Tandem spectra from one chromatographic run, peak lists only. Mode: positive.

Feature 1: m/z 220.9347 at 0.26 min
62.034:3 62.982:3 70.032:3 80.948:59 82.945:27 87.977:8 90.977:100 104.992:72 132.874:3 134.019:14 159.051:13 160.054:11 177.061:34 178.065:12 191.041:11 203.053:40

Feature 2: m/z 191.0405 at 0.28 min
62.982:3 84.081:1 173.030:20 191.041:100

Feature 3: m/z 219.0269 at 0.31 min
62.982:14 80.948:4 82.945:16 86.993:10 90.055:5 90.977:4 91.864:6 98.976:6 116.986:8 134.997:7 158.997:6 159.051:100 177.061:45 202.057:7

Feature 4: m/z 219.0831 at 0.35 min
58.046:5 62.982:14 82.945:11 98.976:28 116.986:19 134.996:11 150.991:8 159.051:73 177.061:37 211.087:7 219.084:100

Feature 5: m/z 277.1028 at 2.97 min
84.960:7 149.056:8 176.158:6 209.041:10 212.945:9 219.061:9 230.288:6 230.957:16 277.102:100

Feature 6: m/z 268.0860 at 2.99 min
51.060:2 74.083:2 91.865:2 171.033:5 189.043:6 209.049:4 227.059:44 245.070:100 263.081:53

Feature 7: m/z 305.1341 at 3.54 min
58.935:3 219.061:12 237.072:22 305.133:100

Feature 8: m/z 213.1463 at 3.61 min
84.956:4 84.960:21 88.076:6 96.057:4 209.244:4 213.146:100

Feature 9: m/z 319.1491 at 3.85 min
195.061:1 206.929:1 213.068:1 215.066:4 223.092:3 224.940:1 233.076:11 249.091:2 251.087:22 317.156:1 319.150:100

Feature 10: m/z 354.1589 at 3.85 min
227.059:17 245.070:36 263.081:12 313.132:46 331.143:100 354.161:4

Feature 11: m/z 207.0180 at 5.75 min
115.964:100 116.972:5 133.975:43 156.991:4 165.991:7 184.002:19

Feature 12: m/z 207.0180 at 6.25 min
115.964:100 116.972:5 133.975:42 156.991:5 165.991:8 184.002:19

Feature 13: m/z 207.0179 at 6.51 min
115.964:100 116.972:5 133.975:43 156.991:5 165.991:9 184.002:18

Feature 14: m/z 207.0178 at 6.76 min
115.964:100 116.972:4 133.975:43 156.991:5 165.991:9 184.002:18

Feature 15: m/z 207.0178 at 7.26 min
115.964:100 116.972:5 133.975:47 156.991:5 165.991:9 184.002:19

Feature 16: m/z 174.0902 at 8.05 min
92.037:21 104.899:4 111.148:5 133.064:46 174.090:100

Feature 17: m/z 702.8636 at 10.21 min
90.977:51 103.056:2 158.964:59 184.074:2 211.994:2 226.952:100 294.806:2 294.939:3 340.204:2 362.926:16 365.301:3 641.351:2

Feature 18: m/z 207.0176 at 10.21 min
115.964:100 116.972:5 124.087:2 133.975:45 156.991:5 165.114:3 165.991:9 184.002:19

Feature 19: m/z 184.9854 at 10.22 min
60.045:3 61.928:5 69.070:4 74.938:2 84.960:2 102.954:5 114.956:12 115.964:9 116.972:15 117.980:25 120.965:100 132.967:11 133.975:5 139.988:3 142.159:4 143.981:34 152.955:5 161.970:6

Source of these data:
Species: Homo sapiens
MS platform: Q Exactive
Material: blood serum
Clinical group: rheumatoid arthritis
Time: 14 days after diet start
Treatment: Rox diet
Data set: Pilot Data - Human Rheumatoid arthritis
Keywords: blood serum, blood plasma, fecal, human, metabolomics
